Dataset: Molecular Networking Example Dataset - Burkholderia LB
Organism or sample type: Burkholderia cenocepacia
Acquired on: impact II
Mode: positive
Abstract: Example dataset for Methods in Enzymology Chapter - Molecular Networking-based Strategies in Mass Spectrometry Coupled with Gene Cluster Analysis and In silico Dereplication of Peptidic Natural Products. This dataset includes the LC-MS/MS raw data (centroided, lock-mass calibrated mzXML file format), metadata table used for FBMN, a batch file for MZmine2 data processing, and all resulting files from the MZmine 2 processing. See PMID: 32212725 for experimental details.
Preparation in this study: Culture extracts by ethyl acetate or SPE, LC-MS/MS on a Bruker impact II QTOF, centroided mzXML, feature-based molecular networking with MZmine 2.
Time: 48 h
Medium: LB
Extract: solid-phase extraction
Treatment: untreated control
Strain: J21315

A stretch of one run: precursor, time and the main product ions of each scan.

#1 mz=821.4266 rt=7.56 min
strong (>30%): 230.113 821.417
medium (5-30%): 70.065 155.082 183.149 213.087 245.120 337.224 342.180 365.220 429.213
weak (<5%): 120.081

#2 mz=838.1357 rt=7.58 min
strong (>30%): 245.114
medium (5-30%): 70.065 229.155 342.181 583.324 653.361 827.431
weak (<5%): 197.130

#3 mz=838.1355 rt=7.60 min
strong (>30%): 245.114 838.134
medium (5-30%): 70.065 229.155 342.181 583.324 653.364
weak (<5%): 101.071

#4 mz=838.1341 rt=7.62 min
strong (>30%): 245.114 838.134
medium (5-30%): 70.066 342.183 453.246 583.323 653.361 827.430
weak (<5%): 226.118 296.196

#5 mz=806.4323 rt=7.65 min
strong (>30%): 230.114 806.431
medium (5-30%): 70.065 183.150 213.088 337.226 611.355

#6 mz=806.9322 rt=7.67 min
strong (>30%): 230.114
medium (5-30%): 70.066 213.087 337.225 611.356

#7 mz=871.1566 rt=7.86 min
strong (>30%): 344.183 871.156
medium (5-30%): 70.065 199.108 227.104 229.119 230.115 245.115 340.162 583.324 653.361 842.990 869.460
weak (<5%): 101.071

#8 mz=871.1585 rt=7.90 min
strong (>30%): 344.182 871.156
medium (5-30%): 70.065 199.108 227.103 229.118 230.115 245.116 296.197 340.161 453.245 455.267 583.323 653.362 843.484
weak (<5%): 101.072 472.292 638.351

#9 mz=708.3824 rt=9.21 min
strong (>30%): 128.071 139.051 145.098 708.379
medium (5-30%): 70.029 197.094 266.114 311.222 336.253

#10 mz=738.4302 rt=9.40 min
strong (>30%): 199.108 216.134 218.150 268.129 270.145 736.410 738.425
medium (5-30%): 70.065 129.103 139.050 200.140 224.140 229.154 285.155 301.129 337.151
weak (<5%): 127.088

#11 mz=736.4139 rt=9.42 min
strong (>30%): 199.108 216.135 268.130 736.411
medium (5-30%): 82.066 128.071 139.051 182.082 197.093 218.151 270.145 320.124 337.151
weak (<5%): 70.029 114.056 153.103 170.082 224.141 239.102 250.119 338.153

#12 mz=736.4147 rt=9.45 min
strong (>30%): 199.109 216.135 268.130 736.412
medium (5-30%): 70.029 139.051 197.093 337.151
weak (<5%): 170.082 229.155

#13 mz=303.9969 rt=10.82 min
strong (>30%): 222.005 255.993 303.996
medium (5-30%): 273.949
weak (<5%): 194.010

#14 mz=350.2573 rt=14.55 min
strong (>30%): 112.028 131.002 350.258
medium (5-30%): 75.009 231.143 295.195

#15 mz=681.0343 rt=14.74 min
strong (>30%): 350.258 353.267
medium (5-30%): 354.270 515.396
weak (<5%): 231.143 387.242

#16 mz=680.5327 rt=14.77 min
strong (>30%): 350.258 353.266
medium (5-30%): 231.143 354.270 515.396
weak (<5%): 313.274 352.256 359.264 387.242

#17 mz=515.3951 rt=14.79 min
strong (>30%): 112.028 231.143 350.258 515.395
medium (5-30%): 85.101 131.002 223.049 240.148 295.195 313.205 387.243
weak (<5%): 81.070

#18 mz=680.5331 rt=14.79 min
strong (>30%): 350.258 353.267
medium (5-30%): 231.143 515.396
weak (<5%): 240.149 313.275 359.264 387.242

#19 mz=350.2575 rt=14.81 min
strong (>30%): 131.002 295.195 350.257
medium (5-30%): 95.086 112.028 313.205

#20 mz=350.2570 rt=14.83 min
strong (>30%): 131.002 295.194 350.257
medium (5-30%): 231.143

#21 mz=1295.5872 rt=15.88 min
strong (>30%): 659.286 660.290 1295.584
medium (5-30%): 637.306 977.935 1293.091
weak (<5%): 974.948

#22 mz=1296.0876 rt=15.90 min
strong (>30%): 659.286 660.290
medium (5-30%): 977.938
weak (<5%): 974.947

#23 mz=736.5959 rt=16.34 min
strong (>30%): 378.289 381.297
medium (5-30%): 557.443
weak (<5%): 245.158

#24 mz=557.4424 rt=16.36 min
strong (>30%): 245.159 378.289 557.443
medium (5-30%): 112.028 323.226 415.272
weak (<5%): 71.086 85.102

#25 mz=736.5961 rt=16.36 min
strong (>30%): 378.289 381.297
medium (5-30%): 557.443
weak (<5%): 245.159

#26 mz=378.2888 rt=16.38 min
strong (>30%): 112.028 131.001 323.225 378.288
medium (5-30%): 85.100

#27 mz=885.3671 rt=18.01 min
strong (>30%): 119.086 885.365
medium (5-30%): 377.054 495.133 689.240 767.284 807.316

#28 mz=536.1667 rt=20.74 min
strong (>30%): 73.047 147.067 149.046 281.053 299.064
medium (5-30%): 221.086 223.066 225.044 326.967 341.020 344.978 415.038 503.108 519.140 536.166
weak (<5%): 265.021 359.029

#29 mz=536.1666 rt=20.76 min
strong (>30%): 147.066 149.046 281.052 299.063
medium (5-30%): 73.047 167.056 207.033 221.085 223.065 225.044 239.096 265.021 326.967 341.019 344.978 415.038 503.108 519.140 536.166
weak (<5%): 267.001 359.029

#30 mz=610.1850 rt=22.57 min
strong (>30%): 73.047 147.066 149.045 221.085 267.000 281.051 285.010 299.062 355.070 610.182
medium (5-30%): 239.095 326.965 344.977 400.985 418.994
weak (<5%): 371.102 577.124
